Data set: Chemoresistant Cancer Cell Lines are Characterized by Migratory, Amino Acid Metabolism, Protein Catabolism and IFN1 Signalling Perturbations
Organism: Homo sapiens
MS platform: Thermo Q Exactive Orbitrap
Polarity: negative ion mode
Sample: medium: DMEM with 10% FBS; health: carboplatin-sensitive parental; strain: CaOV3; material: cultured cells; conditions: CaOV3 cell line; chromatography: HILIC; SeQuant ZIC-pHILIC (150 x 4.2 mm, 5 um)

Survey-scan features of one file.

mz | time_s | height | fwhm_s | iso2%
372.0552 | 912 | 5.5e5 | 6 | -
569.9096 | 913 | 1.1e6 | 10 | -
366.8084 | 913 | 9.2e5 | 16 | -
544.8130 | 913 | 8.0e5 | 17 | -
315.0807 | 913 | 8.0e5 | 5 | -
476.9585 | 913 | 7.9e5 | 5 | -
532.9208 | 913 | 7.2e5 | 8 | -
173.0062 | 913 | 6.3e5 | 15 | -
634.7031 | 913 | 5.8e5 | 11 | -
142.9305 | 914 | 2.8e6 | 50 | -
273.9917 | 914 | 2.6e6 | 8 | -
331.9503 | 914 | 1.9e6 | 8 | -
404.8041 | 914 | 1.4e6 | 11 | -
325.9328 | 914 | 1.2e6 | 7 | -
313.9843 | 914 | 1.2e6 | 8 | -
391.9064 | 914 | 1.1e6 | 6 | -
308.0420 | 914 | 1.1e6 | 5 | -
606.0733 | 914 | 1.1e6 | 11 | -
359.0441 | 914 | 1.0e6 | 7 | -
346.0153 | 914 | 9.4e5 | 12 | -
337.0629 | 914 | 9.1e5 | 5 | -
287.9390 | 914 | 8.9e5 | 8 | -
333.9482 | 914 | 7.7e5 | 7 | -
461.9322 | 914 | 6.7e5 | 12 | -
437.9148 | 914 | 6.2e5 | 5 | -
495.8737 | 914 | 6.2e5 | 5 | -
592.8778 | 914 | 6.0e5 | 5 | -
423.9593 | 914 | 5.8e5 | 5 | -
263.9240 | 914 | 5.5e5 | 9 | -
285.9416 | 915 | 5.0e6 | 10 | -
260.8445 | 915 | 4.7e6 | 36 | -
208.0199 | 915 | 3.2e6 | 8 | -
364.8114 | 915 | 3.0e6 | 12 | -
362.8145 | 915 | 2.9e6 | 11 | -
265.9786 | 915 | 2.6e6 | 8 | -
323.9370 | 915 | 2.6e6 | 7 | -
396.8425 | 915 | 2.5e6 | 30 | -
263.9597 | 915 | 2.0e6 | 10 | -
389.9085 | 915 | 1.6e6 | 8 | -
381.8954 | 915 | 1.6e6 | 9 | -
383.8921 | 915 | 1.5e6 | 8 | -
102.0558 | 915 | 1.4e6 | 10 | -
447.8669 | 915 | 1.2e6 | 8 | -
478.7323 | 915 | 1.1e6 | 11 | -
507.8224 | 915 | 1.1e6 | 6 | -
439.8540 | 915 | 1.0e6 | 8 | -
417.0026 | 915 | 1.0e6 | 7 | -
449.8648 | 915 | 9.8e5 | 9 | -
267.9754 | 915 | 9.6e5 | 6 | -
371.9426 | 915 | 8.8e5 | 7 | -
429.9013 | 915 | 8.6e5 | 7 | -
474.9615 | 915 | 8.5e5 | 5 | -
509.8204 | 915 | 8.3e5 | 7 | -
505.8263 | 915 | 8.2e5 | 6 | -
379.9559 | 915 | 7.5e5 | 7 | -
323.9160 | 915 | 6.8e5 | 9 | -
452.9794 | 915 | 6.7e5 | 5 | -
464.7606 | 915 | 6.5e5 | 5 | -
223.9315 | 915 | 6.3e5 | 23 | -
487.8601 | 915 | 6.1e5 | 5 | -
258.0593 | 915 | 5.7e5 | 7 | -
343.9000 | 916 | 5.0e6 | 10 | -
298.8400 | 916 | 4.5e6 | 37 | -
296.8430 | 916 | 4.3e6 | 37 | -
261.9627 | 916 | 3.0e6 | 11 | -
344.0181 | 916 | 2.5e6 | 10 | -
422.7699 | 916 | 2.5e6 | 12 | -
202.8859 | 916 | 2.4e6 | 40 | -
160.9410 | 916 | 2.3e6 | 44 | -
356.7983 | 916 | 2.3e6 | 17 | -
321.9185 | 916 | 1.8e6 | 9 | -
420.7729 | 916 | 1.6e6 | 17 | -
538.6875 | 916 | 1.5e6 | 12 | -
300.8370 | 916 | 1.4e6 | 34 | -
441.8513 | 916 | 1.3e6 | 7 | -
274.8395 | 916 | 1.2e6 | 20 | -
482.7262 | 916 | 1.2e6 | 13 | -
424.7673 | 916 | 1.2e6 | 12 | -
528.7351 | 916 | 1.1e6 | 11 | -
520.7229 | 916 | 1.0e6 | 8 | -
565.7828 | 916 | 9.9e5 | 8 | -
460.7668 | 916 | 8.6e5 | 11 | -
302.5331 | 916 | 8.6e5 | 9 | -
623.7401 | 916 | 8.1e5 | 10 | -
526.7378 | 916 | 7.7e5 | 35 | -
522.7192 | 916 | 7.6e5 | 9 | -
146.0336 | 916 | 6.6e5 | 5 | -
534.9179 | 916 | 6.6e5 | 6 | -
578.6794 | 916 | 5.9e5 | 5 | -
403.9738 | 916 | 5.7e5 | 8 | -
366.0001 | 916 | 5.7e5 | 5 | -
332.8455 | 917 | 4.6e6 | 28 | -
314.8091 | 917 | 4.3e6 | 33 | -
160.0612 | 917 | 4.2e6 | 7 | -
318.8030 | 917 | 2.9e6 | 28 | -
336.8395 | 917 | 2.7e6 | 29 | -
272.8421 | 917 | 2.7e6 | 16 | -
234.8686 | 917 | 2.5e6 | 29 | -
136.9143 | 917 | 2.2e6 | 56 | -
394.8460 | 917 | 2.2e6 | 33 | -
414.7569 | 917 | 2.0e6 | 8 | -
480.7285 | 917 | 1.8e6 | 12 | -
354.8014 | 917 | 1.8e6 | 15 | -
345.8972 | 917 | 1.7e6 | 9 | -
319.9214 | 917 | 1.6e6 | 10 | -
403.8556 | 917 | 1.6e6 | 9 | -
398.8398 | 917 | 1.4e6 | 29 | -
416.7546 | 917 | 1.3e6 | 14 | -
472.7160 | 917 | 1.3e6 | 9 | -
474.7133 | 917 | 1.3e6 | 12 | -
210.0281 | 917 | 1.3e6 | 6 | -
412.7602 | 917 | 1.2e6 | 10 | -
540.6846 | 917 | 1.1e6 | 8 | -
358.7955 | 917 | 1.1e6 | 16 | -
628.0556 | 917 | 1.0e6 | 9 | -
401.9765 | 917 | 1.0e6 | 10 | -
530.6744 | 917 | 9.6e5 | 32 | -
499.8107 | 917 | 9.4e5 | 8 | -
596.6467 | 917 | 9.0e5 | 7 | -
232.0099 | 917 | 8.8e5 | 5 | -
536.6913 | 917 | 8.4e5 | 30 | -
598.6430 | 917 | 8.2e5 | 10 | -
238.8636 | 917 | 8.0e5 | 26 | -
501.8087 | 917 | 6.8e5 | 9 | -
497.8130 | 917 | 6.7e5 | 5 | -
338.8367 | 917 | 6.7e5 | 17 | -
218.0198 | 917 | 6.6e5 | 7 | -
182.0429 | 917 | 6.6e5 | 5 | -
557.7687 | 917 | 6.5e5 | 9 | -
320.8002 | 917 | 6.2e5 | 30 | -
240.0015 | 917 | 6.0e5 | 8 | -
379.8762 | 917 | 5.9e5 | 5 | -
600.6402 | 917 | 5.8e5 | 5 | -
401.8582 | 918 | 3.2e6 | 11 | -
176.9100 | 918 | 3.1e6 | 39 | -
374.7644 | 918 | 2.8e6 | 10 | -
236.8657 | 918 | 2.6e6 | 15 | -
432.7230 | 918 | 2.2e6 | 9 | -
492.6787 | 918 | 2.1e6 | 5 | -
490.6817 | 918 | 2.1e6 | 7 | -
399.8614 | 918 | 2.1e6 | 11 | -
270.8452 | 918 | 1.9e6 | 21 | -
550.6376 | 918 | 1.9e6 | 5 | -
372.7677 | 918 | 1.8e6 | 6 | -
376.7616 | 918 | 1.8e6 | 7 | -
434.7198 | 918 | 1.7e6 | 9 | -
577.7314 | 918 | 1.5e6 | 7 | -
461.8147 | 918 | 1.4e6 | 7 | -
548.6412 | 918 | 1.3e6 | 6 | -
552.6347 | 918 | 1.3e6 | 6 | -
532.6719 | 918 | 1.3e6 | 7 | -
436.7178 | 918 | 1.1e6 | 5 | -
590.6301 | 918 | 9.1e5 | 6 | -
488.6858 | 918 | 7.7e5 | 7 | -
635.6907 | 918 | 7.7e5 | 7 | -
534.6696 | 918 | 7.6e5 | 9 | -
633.6937 | 918 | 6.6e5 | 10 | -
588.6335 | 918 | 6.1e5 | 6 | -
267.9871 | 918 | 5.8e5 | 6 | -
378.7592 | 918 | 5.6e5 | 11 | -
297.9603 | 918 | 5.6e5 | 8 | -
573.7384 | 918 | 5.6e5 | 5 | -
521.7689 | 918 | 5.6e5 | 5 | -
579.7272 | 918 | 5.4e5 | 7 | -
459.8172 | 918 | 2.8e6 | 7 | -
484.6654 | 918 | 1.8e6 | 25 | -
517.7759 | 918 | 1.8e6 | 8 | -
519.7723 | 918 | 1.3e6 | 9 | -
540.6266 | 918 | 1.2e6 | 26 | -
457.8205 | 918 | 1.2e6 | 10 | -
430.7258 | 918 | 1.2e6 | 8 | -
575.7346 | 918 | 1.2e6 | 6 | -
608.5964 | 918 | 1.2e6 | 5 | -
457.6965 | 918 | 1.1e6 | 6 | -
515.7788 | 918 | 8.5e5 | 7 | -
602.5813 | 918 | 6.0e5 | 4 | -
691.6503 | 918 | 5.4e5 | 4 | -
379.7620 | 920 | 9.1e5 | 20 | -
537.8101 | 920 | 6.8e5 | 20 | -
488.7267 | 920 | 6.1e5 | 19 | -
441.7147 | 921 | 1.1e6 | 18 | -
544.7627 | 921 | 7.7e5 | 18 | -
356.7369 | 921 | 6.5e5 | 16 | -
468.7001 | 921 | 6.0e5 | 19 | -
94.9311 | 921 | 5.6e5 | 6 | -
390.7084 | 922 | 1.8e6 | 18 | -
490.7230 | 922 | 1.7e6 | 18 | -
485.7683 | 922 | 1.3e6 | 19 | -
775.5612 | 922 | 5.6e5 | 17 | -
564.5837 | 923 | 3.6e6 | 18 | -
618.5478 | 923 | 3.0e6 | 18 | -
495.6804 | 923 | 2.2e6 | 17 | -
547.7206 | 923 | 2.1e6 | 17 | -
553.6384 | 923 | 1.9e6 | 16 | -
548.6818 | 923 | 1.9e6 | 17 | -
622.5425 | 923 | 1.7e6 | 17 | -
556.5953 | 923 | 1.6e6 | 17 | -
776.5962 | 923 | 1.4e6 | 15 | -
790.4270 | 923 | 1.2e6 | 20 | -
542.7656 | 923 | 1.2e6 | 18 | -
680.5006 | 923 | 1.1e6 | 19 | -
436.7593 | 923 | 9.7e5 | 19 | -
493.6809 | 923 | 8.5e5 | 23 | -
471.6550 | 923 | 8.1e5 | 16 | -
207.8835 | 923 | 8.0e5 | 19 | -
435.7235 | 923 | 7.7e5 | 13 | -
767.6453 | 923 | 7.3e5 | 15 | -
546.6851 | 923 | 7.1e5 | 18 | -
382.2397 | 923 | 6.0e5 | 6 | -
620.5452 | 924 | 3.2e6 | 18 | -
550.6791 | 924 | 3.0e6 | 16 | -
792.4230 | 924 | 2.4e6 | 21 | -
566.5806 | 924 | 1.6e6 | 16 | -
779.5549 | 924 | 1.6e6 | 19 | -
489.7621 | 924 | 1.4e6 | 19 | -
472.6537 | 924 | 1.4e6 | 16 | -
590.5667 | 924 | 1.1e6 | 19 | -
707.4834 | 924 | 7.6e5 | 17 | -
551.6400 | 924 | 7.0e5 | 20 | -
624.5395 | 924 | 6.4e5 | 16 | -
790.4991 | 924 | 6.4e5 | 15 | -
448.6670 | 925 | 2.4e6 | 18 | -
557.6320 | 925 | 2.4e6 | 16 | -
499.6733 | 925 | 2.1e6 | 17 | -
494.7177 | 925 | 1.8e6 | 17 | -
543.7262 | 925 | 1.6e6 | 18 | -
501.6703 | 925 | 1.2e6 | 17 | -
783.5503 | 925 | 9.7e5 | 14 | -
780.5174 | 925 | 6.5e5 | 15 | -
616.0695 | 925 | 6.4e5 | 7 | -
450.6642 | 925 | 6.0e5 | 16 | -
618.0679 | 925 | 5.8e5 | 16 | -
383.7182 | 925 | 5.6e5 | 13 | -
682.4976 | 925 | 5.5e5 | 16 | -
366.7512 | 926 | 3.8e6 | 18 | -
506.6254 | 926 | 3.2e6 | 20 | -
440.6783 | 926 | 3.1e6 | 16 | -
368.7481 | 926 | 3.0e6 | 18 | -
555.6352 | 926 | 2.8e6 | 17 | -
497.6772 | 926 | 2.8e6 | 16 | -
552.6762 | 926 | 2.3e6 | 19 | -
426.7066 | 926 | 2.3e6 | 20 | -
784.5118 | 926 | 2.2e6 | 17 | -
364.7541 | 926 | 2.0e6 | 19 | -
678.5039 | 926 | 1.8e6 | 19 | -
798.4151 | 926 | 1.7e6 | 20 | -
332.7500 | 926 | 1.7e6 | 19 | -
439.7183 | 926 | 1.6e6 | 17 | -
781.5528 | 926 | 1.6e6 | 18 | -
434.7619 | 926 | 1.4e6 | 20 | -
559.6290 | 926 | 1.3e6 | 16 | -
793.4622 | 926 | 1.3e6 | 22 | -
370.7445 | 926 | 1.3e6 | 16 | -
777.5566 | 926 | 1.2e6 | 19 | -
508.6224 | 926 | 1.1e6 | 17 | -
531.6106 | 926 | 1.1e6 | 13 | -
769.6437 | 926 | 7.9e5 | 12 | -
647.5281 | 926 | 7.9e5 | 21 | -
674.5101 | 926 | 7.6e5 | 17 | -
588.5698 | 926 | 7.6e5 | 15 | -
541.7297 | 926 | 6.8e5 | 18 | -
355.7377 | 926 | 6.4e5 | 15 | -
382.7202 | 927 | 4.8e6 | 17 | -
204.9412 | 927 | 4.3e6 | 21 | -
206.9383 | 927 | 2.8e6 | 22 | -
796.4182 | 927 | 2.8e6 | 21 | -
545.7235 | 927 | 2.4e6 | 19 | -
498.6371 | 927 | 2.3e6 | 18 | -
156.8774 | 927 | 2.2e6 | 25 | -
473.6524 | 927 | 2.2e6 | 15 | -
274.7916 | 927 | 2.0e6 | 22 | -
424.7099 | 927 | 1.9e6 | 21 | -
487.7651 | 927 | 1.9e6 | 19 | -
262.8997 | 927 | 1.7e6 | 22 | -
786.5098 | 927 | 1.7e6 | 19 | -
437.7211 | 927 | 1.5e6 | 19 | -
474.6509 | 927 | 1.4e6 | 16 | -
589.5692 | 927 | 1.3e6 | 13 | -
619.5468 | 927 | 1.3e6 | 16 | -
782.5134 | 927 | 1.3e6 | 18 | -
774.5989 | 927 | 1.3e6 | 16 | -
428.7038 | 927 | 1.1e6 | 18 | -
785.4720 | 927 | 9.6e5 | 12 | -
530.6126 | 927 | 9.2e5 | 13 | -
772.6020 | 927 | 9.2e5 | 15 | -
475.6494 | 927 | 8.8e5 | 17 | -
648.5262 | 927 | 8.7e5 | 21 | -
529.6141 | 927 | 7.2e5 | 11 | -
734.4662 | 927 | 6.9e5 | 19 | -
619.0661 | 927 | 5.7e5 | 16 | -
794.4206 | 928 | 3.6e6 | 21 | -
482.6678 | 928 | 1.7e6 | 25 | -
616.5495 | 928 | 1.5e6 | 18 | -
554.6731 | 928 | 1.5e6 | 18 | -
591.5666 | 928 | 1.2e6 | 14 | -
649.5248 | 928 | 1.2e6 | 15 | -
422.7127 | 928 | 1.1e6 | 12 | -
532.6093 | 928 | 1.1e6 | 17 | -
533.6078 | 928 | 9.8e5 | 16 | -
621.5438 | 928 | 9.1e5 | 20 | -
170.9439 | 928 | 8.4e5 | 15 | -
496.7152 | 928 | 8.2e5 | 24 | -
778.5941 | 928 | 8.1e5 | 16 | -
218.8776 | 928 | 7.9e5 | 31 | -
383.2383 | 928 | 7.0e5 | 11 | -
357.7352 | 928 | 6.9e5 | 15 | -
738.4597 | 928 | 6.9e5 | 20 | -
272.0068 | 928 | 6.7e5 | 15 | -
771.6419 | 928 | 6.7e5 | 18 | -
470.6959 | 928 | 6.5e5 | 12 | -
383.7560 | 928 | 5.8e5 | 18 | -
271.9259 | 928 | 5.7e5 | 10 | -
492.7204 | 929 | 2.2e6 | 17 | -
540.7687 | 929 | 1.5e6 | 18 | -
264.8967 | 929 | 1.4e6 | 24 | -
385.7160 | 929 | 1.2e6 | 16 | -
387.7128 | 929 | 8.6e5 | 11 | -
92.9219 | 929 | 8.3e5 | 17 | -
247.9468 | 929 | 7.4e5 | 9 | -
211.9703 | 929 | 6.6e5 | 11 | -
480.6710 | 929 | 6.3e5 | 22 | -
445.8017 | 929 | 5.9e5 | 7 | -
189.0042 | 929 | 5.7e5 | 8 | -
617.0691 | 929 | 5.6e5 | 18 | -
189.9885 | 929 | 2.4e6 | 9 | -
789.4653 | 929 | 2.1e6 | 20 | -
214.0482 | 929 | 1.3e6 | 16 | -
549.7179 | 929 | 1.2e6 | 19 | -
203.8894 | 929 | 1.1e6 | 22 | -
427.8093 | 929 | 1.1e6 | 18 | -
269.9289 | 929 | 8.7e5 | 7 | -
329.8846 | 929 | 7.7e5 | 7 | -
431.8039 | 929 | 7.7e5 | 16 | -
327.8871 | 929 | 7.3e5 | 7 | -
563.5852 | 929 | 7.2e5 | 16 | -
491.7593 | 929 | 6.8e5 | 18 | -
642.5740 | 929 | 6.6e5 | 10 | -
854.3768 | 929 | 6.4e5 | 18 | -
387.8432 | 929 | 5.7e5 | 10 | -
198.9340 | 929 | 5.6e5 | 19 | -
613.1126 | 929 | 5.6e5 | 9 | -
263.8450 | 929 | 5.5e5 | 18 | -
249.9440 | 929 | 5.5e5 | 6 | -
432.7650 | 930 | 1.4e6 | 18 | -
191.9855 | 930 | 8.6e5 | 7 | -
800.4120 | 930 | 8.4e5 | 20 | -
128.9045 | 930 | 6.1e5 | 21 | -
307.9028 | 930 | 5.7e5 | 6 | -
178.9070 | 931 | 2.1e6 | 37 | -
791.4629 | 931 | 2.0e6 | 20 | -
676.5069 | 931 | 1.4e6 | 18 | -
131.0458 | 931 | 1.1e6 | 11 | -
484.8071 | 931 | 8.1e5 | 20 | -
535.8131 | 931 | 7.7e5 | 20 | -
736.4631 | 931 | 7.3e5 | 20 | -
556.6719 | 931 | 6.6e5 | 22 | -
592.5645 | 931 | 6.5e5 | 16 | -
614.5922 | 931 | 5.8e5 | 15 | -
820.4442 | 931 | 5.5e5 | 15 | -
538.7712 | 932 | 1.1e6 | 18 | -
381.7592 | 932 | 1.0e6 | 19 | -
480.8128 | 932 | 8.7e5 | 20 | -
260.9672 | 932 | 8.7e5 | 20 | -
89.0182 | 932 | 8.0e5 | 6 | -
374.8062 | 932 | 6.3e5 | 18 | -
376.8037 | 932 | 6.1e5 | 15 | -
130.9015 | 932 | 5.7e5 | 15 | -
852.3808 | 932 | 5.5e5 | 19 | -
205.8864 | 933 | 1.3e6 | 22 | -
486.6626 | 933 | 1.1e6 | 25 | -
650.5236 | 933 | 8.8e5 | 20 | -
200.9312 | 933 | 7.7e5 | 18 | -
477.8546 | 933 | 6.7e5 | 13 | -
424.8515 | 933 | 6.7e5 | 9 | -
266.8938 | 933 | 5.5e5 | 16 | -
214.8361 | 934 | 4.2e6 | 27 | -
203.0089 | 934 | 4.1e6 | 23 | -
787.4674 | 934 | 1.8e6 | 20 | -
482.8106 | 934 | 1.3e6 | 19 | -
429.8067 | 934 | 1.0e6 | 20 | -
788.5054 | 934 | 1.0e6 | 19 | -
617.5486 | 934 | 8.5e5 | 15 | -
469.6733 | 934 | 6.5e5 | 11 | -
533.8164 | 934 | 5.9e5 | 18 | -
544.6214 | 935 | 1.2e6 | 19 | -
677.5051 | 935 | 7.3e5 | 15 | -
644.5719 | 935 | 6.7e5 | 22 | -
205.0059 | 936 | 1.4e6 | 24 | -
145.0549 | 936 | 1.1e6 | 15 | -
458.6943 | 936 | 9.7e5 | 10 | -
438.6976 | 936 | 7.8e5 | 5 | -
262.9643 | 936 | 6.5e5 | 20 | -
664.5546 | 936 | 6.0e5 | 7 | -
516.6518 | 936 | 5.5e5 | 9 | -
239.1229 | 937 | 2.3e6 | 27 | -
274.8392 | 937 | 1.5e6 | 15 | -
164.0117 | 937 | 1.1e6 | 18 | -
467.6769 | 937 | 1.1e6 | 14 | -
606.5990 | 937 | 9.2e5 | 13 | -
600.5828 | 937 | 8.1e5 | 22 | -
